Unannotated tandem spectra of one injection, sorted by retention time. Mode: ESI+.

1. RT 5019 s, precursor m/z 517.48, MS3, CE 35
strong (>30%): 499.55
medium (5-30%): 267.48 289.16 291.56 293.13 303.41 331.52 335.64 349.39 361.59 363.36 377.28 389.38 401.35 417.30 435.65 449.74 481.52

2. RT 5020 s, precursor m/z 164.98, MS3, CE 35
strong (>30%): 128.97 146.99

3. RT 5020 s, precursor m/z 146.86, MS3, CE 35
strong (>30%): 68.89 128.95
medium (5-30%): 110.82

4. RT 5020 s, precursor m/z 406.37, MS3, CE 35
strong (>30%): 252.22

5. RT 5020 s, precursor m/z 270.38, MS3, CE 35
strong (>30%): 252.32
medium (5-30%): 98.37 156.24 226.66 270.58

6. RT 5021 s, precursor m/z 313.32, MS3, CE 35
strong (>30%): 123.07 246.81 257.36
medium (5-30%): 109.16 137.09

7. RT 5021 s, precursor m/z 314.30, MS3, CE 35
strong (>30%): 240.10 257.28 258.30
medium (5-30%): 93.05 94.95 96.03 106.86 109.08 109.87 123.16 124.96 137.22 163.04 166.02 188.09 239.47
weak (<5%): 185.08 201.34

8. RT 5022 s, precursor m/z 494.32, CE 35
strong (>30%): 476.41
medium (5-30%): 184.02

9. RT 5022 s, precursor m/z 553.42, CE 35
strong (>30%): 517.47 535.46
medium (5-30%): 351.32 355.39 369.50 383.45 397.38 405.50 411.45 447.40 483.50 499.58
weak (<5%): 331.35 379.30 391.52 393.48 429.47 461.32

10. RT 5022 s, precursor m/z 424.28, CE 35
strong (>30%): 406.40
medium (5-30%): 270.28
weak (<5%): 252.28

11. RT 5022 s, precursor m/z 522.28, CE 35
strong (>30%): 337.36
medium (5-30%): 504.34

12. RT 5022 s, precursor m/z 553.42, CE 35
strong (>30%): 517.46 518.60 535.49 536.57
medium (5-30%): 353.30 355.50 369.39 370.21 381.54 383.49 411.32 445.56 447.46 448.53 469.37 483.48 499.53 500.55

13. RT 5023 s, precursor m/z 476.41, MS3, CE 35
strong (>30%): 417.33
weak (<5%): 281.38

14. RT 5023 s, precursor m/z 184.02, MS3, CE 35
strong (>30%): 86.01 124.87
medium (5-30%): 60.03 166.08

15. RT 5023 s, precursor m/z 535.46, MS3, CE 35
strong (>30%): 517.44
medium (5-30%): 461.38 499.56

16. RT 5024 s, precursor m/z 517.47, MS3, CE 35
strong (>30%): 499.56
medium (5-30%): 222.93 253.42 305.22 347.31 349.45 361.41 363.33 375.24 377.19 393.62 419.42 431.34 433.42 447.47 475.33 484.61 489.43

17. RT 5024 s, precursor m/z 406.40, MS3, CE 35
strong (>30%): 252.33

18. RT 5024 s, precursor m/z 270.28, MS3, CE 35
strong (>30%): 252.30
medium (5-30%): 83.08 205.62 226.34

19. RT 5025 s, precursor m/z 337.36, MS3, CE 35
strong (>30%): 134.91 151.14 161.11 175.11 263.31
medium (5-30%): 104.99 109.04 121.01 122.92 133.00 137.13 146.92 149.27 163.09 167.11 173.12 185.41 319.48

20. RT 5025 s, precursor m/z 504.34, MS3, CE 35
strong (>30%): 164.91 245.23 263.31 347.00 417.37
medium (5-30%): 155.24 275.21 305.24 350.32 486.36

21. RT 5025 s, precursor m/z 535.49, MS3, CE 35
strong (>30%): 517.45
medium (5-30%): 225.36 335.46 393.47 447.69 499.37 500.72 518.66
weak (<5%): 323.45 353.28 365.55 369.93 415.33

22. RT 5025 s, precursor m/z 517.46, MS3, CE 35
strong (>30%): 290.54 375.46 403.64 475.51 499.54
medium (5-30%): 198.85 305.30 352.67 363.31 377.32 401.61 405.43 407.26 415.55 421.51 430.73 459.77 462.48

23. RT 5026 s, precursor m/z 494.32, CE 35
strong (>30%): 476.47
medium (5-30%): 184.08

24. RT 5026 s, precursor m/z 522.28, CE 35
strong (>30%): 337.33
medium (5-30%): 503.84 504.46

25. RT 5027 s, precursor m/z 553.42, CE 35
strong (>30%): 517.47 518.46 535.56 536.55
medium (5-30%): 226.22 355.35 369.36 379.28 410.62 411.37 447.48 469.54 483.53 484.54 485.52 489.56 499.51 500.53

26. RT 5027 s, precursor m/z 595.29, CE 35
strong (>30%): 218.97 264.31 321.14 328.16 340.53 372.36 395.65 413.34 428.37 484.45 511.33 559.32 563.09 567.21 576.95
medium (5-30%): 431.37 516.36 553.59

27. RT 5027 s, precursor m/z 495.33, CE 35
strong (>30%): 476.41 477.42
medium (5-30%): 183.94

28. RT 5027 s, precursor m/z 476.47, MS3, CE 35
strong (>30%): 417.31
medium (5-30%): 281.19

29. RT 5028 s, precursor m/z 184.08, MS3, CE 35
strong (>30%): 86.04 124.92

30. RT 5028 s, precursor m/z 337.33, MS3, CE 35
strong (>30%): 263.19
medium (5-30%): 107.14 109.00 119.07 121.02 122.97 137.15 143.17 147.00 161.23 163.09 175.04 193.10 201.28 213.32 219.18 245.18 319.37

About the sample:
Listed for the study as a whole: food metagenome, blank sample
Acquired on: LTQ-FT (Thermo Fisher Scientific)
Run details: organism: food metagenome; food: Pork hum
Data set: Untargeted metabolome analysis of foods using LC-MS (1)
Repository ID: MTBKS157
